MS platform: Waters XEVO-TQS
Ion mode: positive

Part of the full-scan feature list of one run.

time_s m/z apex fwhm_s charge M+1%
184 750.634 5.2e7 30 - -
184 750.570 5.2e7 21 - -
184 751.210 5.1e7 27 - -
184 751.338 4.1e7 16 - -
184 362.666 3.9e7 8 - -
185 751.146 5.6e7 30 - -
186 714.534 5.6e7 75 - -
188 694.372 5.3e7 118 - -
190 714.854 6.2e7 74 - -
190 714.726 6.0e7 72 - -
190 714.790 5.9e7 78 - -
190 714.982 5.9e7 74 - -
190 715.046 5.8e7 73 - -
190 714.598 5.4e7 74 - -
190 715.174 5.3e7 33 - -
190 714.470 5.0e7 51 - -
190 715.366 4.0e7 9 - -
191 714.662 6.0e7 75 - -
191 715.302 4.4e7 25 - -
193 714.918 6.1e7 75 - -
193 326.818 5.6e7 119 - -
193 715.110 5.4e7 75 - -
193 326.946 5.2e7 125 - -
193 715.238 4.7e7 33 - -
193 714.406 4.3e7 31 - -
194 327.202 5.2e7 119 - -
194 712.422 5.1e7 122 - -
195 327.138 5.2e7 123 - -
196 327.330 4.1e7 13 - -
196 760.491 3.8e7 15 - -
198 712.486 4.0e7 27 - -
199 834.226 3.8e7 10 - -
200 694.436 4.3e7 30 - -
201 327.266 4.8e7 117 - -
203 733.416 5.4e7 24 - -
203 730.152 5.3e7 16 - -
203 733.480 4.7e7 13 - -
206 834.098 4.1e7 48 - -
207 612.249 7.9e7 146 - -
207 612.505 5.3e7 33 - -
208 326.690 5.0e7 121 - -
211 611.033 1.2e8 137 - -
211 609.369 7.7e7 88 - -
212 535.885 8.5e7 38 - -
212 487.685 4.9e7 27 - -
212 612.633 4.4e7 19 - -
212 240.266 4.2e7 13 - -
214 536.269 7.1e7 33 - -
215 611.865 9.5e7 134 - -
215 535.629 7.7e7 35 - -
215 535.501 6.5e7 31 - -
215 536.973 4.8e7 21 - -
215 536.589 4.7e7 17 - -
216 610.521 1.3e8 146 - -
216 610.649 1.2e8 131 - -
216 535.757 8.9e7 38 - -
216 536.141 8.6e7 38 - -
216 536.077 8.6e7 38 - -
216 513.737 6.5e7 50 - -
216 686.499 4.9e7 94 - -
216 536.909 4.9e7 21 - -
216 537.037 4.8e7 16 - -
216 612.569 4.7e7 22 - -
216 537.165 4.5e7 10 - -
216 612.697 4.1e7 8 - -
217 610.585 1.3e8 136 - -
217 536.013 8.7e7 39 - -
217 535.821 8.5e7 41 - -
217 536.205 8.3e7 34 - -
217 536.461 6.0e7 25 - -
218 610.713 1.2e8 143 - -
218 612.057 9.2e7 133 - -
218 536.525 5.1e7 22 - -
218 686.563 4.7e7 45 - -
219 610.393 1.3e8 167 - -
219 610.457 1.3e8 158 - -
219 610.777 1.3e8 135 - -
219 610.969 1.2e8 133 - -
219 610.841 1.2e8 152 - -
219 609.433 1.2e8 71 - -
219 610.905 1.2e8 134 - -
219 611.417 1.1e8 53 - -
219 611.801 9.6e7 135 - -
219 611.545 9.5e7 133 - -
219 612.313 7.4e7 119 - -
219 536.397 6.0e7 30 - -
219 172.980 4.7e7 7 - -
219 172.916 4.6e7 8 - -
219 537.101 4.5e7 18 - -
219 172.788 4.2e7 7 - -
220 611.161 1.1e8 147 - -
220 611.289 1.0e8 57 - -
220 611.353 1.0e8 70 - -
220 535.693 8.3e7 38 - -
220 515.850 4.8e7 24 - -
220 536.781 4.8e7 18 - -
220 536.845 4.8e7 21 - -
222 611.097 1.2e8 129 - -
222 611.481 1.0e8 103 - -
222 612.121 9.2e7 131 - -
222 535.949 8.5e7 39 - -
222 535.565 7.7e7 35 - -
222 536.333 6.5e7 32 - -
222 536.717 5.1e7 19 - -
222 536.653 4.7e7 18 - -
223 611.929 9.6e7 85 - -
223 612.185 8.4e7 134 - -
223 612.441 5.8e7 37 - -
224 611.225 1.1e8 125 - -
224 611.993 9.7e7 98 - -
224 611.673 9.6e7 136 - -
224 611.737 9.5e7 134 - -
224 611.609 9.2e7 133 - -
224 750.890 9.1e7 7 - -
224 750.954 8.9e7 8 - -
224 751.082 8.9e7 7 - -
224 750.762 8.8e7 7 - -
224 750.634 8.6e7 7 - -
224 750.698 8.5e7 8 - -
224 751.018 8.5e7 7 - -
224 751.146 8.5e7 8 - -
224 750.826 8.4e7 7 - -
224 750.570 7.5e7 6 - -
224 751.210 7.4e7 6 - -
224 751.274 7.3e7 5 - -
224 750.506 7.0e7 5 - -
224 612.377 6.7e7 53 - -
227 334.692 4.2e7 8 - -
228 715.046 1.3e8 41 - -
228 714.982 1.3e8 41 - -
228 714.918 1.3e8 41 - -
228 714.854 1.3e8 41 - -
228 714.790 1.3e8 41 - -
228 714.662 1.3e8 40 - -
230 715.174 1.3e8 38 - -
230 715.110 1.3e8 40 - -
230 714.726 1.3e8 40 - -
230 714.598 1.3e8 40 - -
230 714.534 1.3e8 39 - -
230 714.470 1.3e8 33 - -
230 715.238 1.3e8 32 - -
230 715.622 1.2e8 16 - -
230 715.558 1.2e8 16 - -
230 715.942 1.1e8 16 - -
230 715.814 1.1e8 16 - -
230 716.006 1.0e8 16 - -
230 716.262 7.4e7 13 - -
230 714.278 7.2e7 13 - -
231 715.366 1.3e8 23 - -
232 715.686 1.1e8 16 - -
232 716.134 9.5e7 15 - -
233 714.406 1.3e8 23 - -
233 715.302 1.3e8 24 - -
233 715.430 1.3e8 17 - -
233 714.342 1.2e8 19 - -
233 715.878 1.1e8 18 - -
233 716.198 8.6e7 19 - -
233 716.326 6.7e7 11 - -
233 716.390 5.8e7 9 - -
234 715.494 1.2e8 16 - -
235 715.750 1.1e8 16 - -
235 716.070 1.0e8 17 - -
242 751.146 5.8e7 121 - -
247 750.954 6.8e7 125 - -
247 751.082 6.6e7 125 - -
247 750.890 6.5e7 125 - -
247 750.826 6.5e7 126 - -
247 751.018 6.3e7 134 - -
247 750.762 6.1e7 136 - -
247 750.634 5.9e7 126 - -
247 750.698 5.9e7 122 - -
247 751.210 5.5e7 135 - -
247 751.274 5.3e7 35 - -
247 751.338 4.6e7 25 - -
248 757.355 4.5e7 73 - -
249 694.436 5.1e7 40 - -
250 327.330 4.5e7 19 - -
251 737.833 5.1e7 18 - -
251 737.769 4.9e7 23 - -
251 326.433 4.7e7 10 - -
252 609.369 4.7e7 14 - -
252 760.427 4.4e7 79 - -
254 737.961 4.6e7 24 - -
254 737.897 4.6e7 25 - -
255 750.570 5.6e7 65 - -
255 712.486 5.0e7 23 - -
255 750.506 4.6e7 41 - -
257 327.266 6.0e7 80 - -
258 709.221 7.6e7 54 - -
259 737.705 4.6e7 14 - -
262 738.025 4.5e7 8 - -
262 738.089 4.1e7 13 - -
263 612.313 3.9e7 22 - -
273 686.563 3.6e7 33 - -
280 609.369 4.1e7 37 - -
280 362.666 3.9e7 56 - -
280 240.266 3.5e7 16 - -
283 733.864 3.7e7 6 - -
288 612.313 3.5e7 13 - -
290 515.850 4.0e7 30 - -
295 750.506 3.5e7 13 - -
296 715.174 3.4e7 14 - -
300 240.266 3.5e7 5 - -
302 240.074 3.4e7 5 - -
302 240.330 3.3e7 8 - -
304 760.491 3.5e7 34 - -
308 750.570 4.2e7 71 - -
310 751.274 4.1e7 69 - -
310 750.506 3.9e7 11 - -
310 733.992 3.7e7 9 - -
312 609.369 3.8e7 49 - -
313 751.338 3.7e7 45 - -
313 515.850 3.4e7 10 - -
315 331.555 4.9e7 88 - -
315 733.864 3.8e7 26 - -
315 834.226 3.4e7 18 - -
319 733.928 3.8e7 33 - -
321 751.402 3.5e7 13 - -
322 715.174 3.5e7 19 - -
329 714.534 3.7e7 40 - -
329 733.992 3.5e7 38 - -
330 515.850 3.1e7 118 - -
330 694.436 3.0e7 22 - -
332 487.685 3.2e7 142 - -
334 240.330 3.2e7 17 - -
336 240.138 3.1e7 138 - -
337 362.666 3.3e7 262 - -
339 760.491 3.1e7 16 - -
340 240.074 3.2e7 7 - -
346 459.775 3.0e7 17 - -
360 760.811 2.8e7 7 - -
363 331.555 4.7e7 121 - -
367 612.313 2.9e7 77 - -
370 240.266 3.0e7 152 - -
371 834.354 2.8e7 13 - -
374 686.755 2.6e7 9 - -
376 609.369 3.1e7 19 - -
377 760.811 2.7e7 27 - -
379 686.627 2.5e7 7 - -
382 694.436 2.9e7 13 - -
385 612.377 2.5e7 9 - -
392 834.354 2.6e7 25 - -
392 686.755 2.5e7 9 - -
394 694.436 2.8e7 6 - -
400 240.074 3.0e7 83 - -
402 734.120 2.9e7 11 - -
402 240.458 2.7e7 7 - -
402 760.619 2.5e7 14 - -
409 686.627 2.6e7 32 - -
412 760.939 2.4e7 27 - -
414 760.747 2.6e7 5 - -
414 686.947 2.5e7 32 - -
414 686.819 2.5e7 8 - -
415 760.875 2.9e7 25 - -
418 686.883 2.4e7 16 - -
419 687.011 2.4e7 13 - -
420 612.377 2.7e7 11 - -
420 760.683 2.5e7 19 - -
425 760.747 2.8e7 7 - -
425 760.619 2.5e7 25 - -
432 240.394 2.8e7 89 - -
432 239.946 2.6e7 18 - -
434 687.011 2.6e7 16 - -
436 686.691 2.7e7 41 - -
442 686.819 2.8e7 16 - -
450 760.875 2.6e7 26 - -
450 760.939 2.6e7 13 - -
451 694.436 2.9e7 22 - -
451 240.010 2.4e7 8 - -
454 686.883 2.5e7 10 - -
456 686.691 2.5e7 16 - -
456 686.819 2.4e7 6 - -
457 515.850 2.7e7 35 - -
458 834.354 2.9e7 138 - -
462 760.555 2.7e7 98 - -
462 694.436 2.6e7 10 - -
463 612.377 2.5e7 50 - -
463 760.939 2.4e7 9 - -
465 760.811 2.7e7 37 - -
465 240.330 2.6e7 17 - -
466 734.120 2.8e7 70 - -
467 459.775 2.5e7 33 - -
468 240.074 2.5e7 14 - -
468 239.946 2.4e7 16 - -
470 686.819 2.6e7 11 - -
470 686.883 2.6e7 11 - -
470 687.011 2.6e7 10 - -
483 686.819 2.5e7 17 - -
485 487.685 2.7e7 19 - -
488 760.683 2.5e7 64 - -
489 760.875 2.4e7 27 - -
491 760.747 2.6e7 49 - -
495 686.883 2.6e7 27 - -
495 686.947 2.6e7 10 - -
499 240.138 2.8e7 90 - -
500 834.418 2.6e7 59 - -
500 240.330 2.5e7 30 - -
500 760.939 2.4e7 11 - -
503 240.074 2.6e7 8 - -
503 240.010 2.5e7 15 - -
506 240.202 2.6e7 42 - -
508 327.330 2.6e7 26 - -
509 760.619 2.6e7 74 - -
512 760.683 2.5e7 10 - -
513 760.875 2.7e7 29 - -
513 686.947 2.6e7 10 - -
514 331.555 4.6e7 70 - -
514 487.685 2.7e7 38 - -
516 686.883 2.5e7 29 - -
517 686.819 2.5e7 17 - -
520 240.010 2.5e7 10 - -
520 612.377 2.5e7 19 - -
522 686.755 2.7e7 58 - -
524 240.266 2.4e7 10 - -
529 515.850 2.6e7 50 - -
531 687.075 2.6e7 19 - -
532 240.330 2.5e7 9 - -
533 694.436 2.7e7 66 - -
533 760.619 2.5e7 18 - -
540 686.947 2.4e7 7 - -
544 760.747 2.7e7 14 - -
547 686.563 3.0e7 143 - -
547 686.883 2.7e7 11 - -
547 760.875 2.7e7 11 - -
548 612.377 2.6e7 14 - -
549 760.619 2.8e7 9 - -
551 686.947 2.4e7 8 - -
551 834.418 2.4e7 9 - -
553 734.120 3.2e7 91 - -
553 240.202 2.5e7 13 - -
554 760.811 2.7e7 88 - -
554 687.011 2.6e7 9 - -
554 714.854 2.5e7 15 - -
556 686.819 2.6e7 18 - -
557 734.184 3.2e7 16 - -
557 240.266 2.9e7 40 - -
559 515.850 2.4e7 7 - -
560 714.982 2.6e7 18 - -
561 760.619 2.5e7 10 - -
562 714.918 2.7e7 11 - -
562 714.790 2.6e7 18 - -
563 834.418 2.6e7 15 - -
565 834.354 2.5e7 6 - -
568 760.939 2.6e7 13 - -
569 686.947 2.6e7 13 - -
572 760.747 2.6e7 34 - -
575 240.330 2.5e7 9 - -
576 834.354 2.6e7 8 - -
577 760.683 2.7e7 59 - -
578 331.555 3.8e7 17 - -
578 240.202 2.6e7 14 - -
579 760.875 2.8e7 22 - -
579 240.138 2.5e7 9 - -
580 515.850 2.6e7 19 - -
581 686.755 3.0e7 49 - -
583 714.982 2.7e7 6 - -
584 327.330 2.9e7 23 - -
585 714.726 2.8e7 7 - -
587 760.683 2.6e7 11 - -
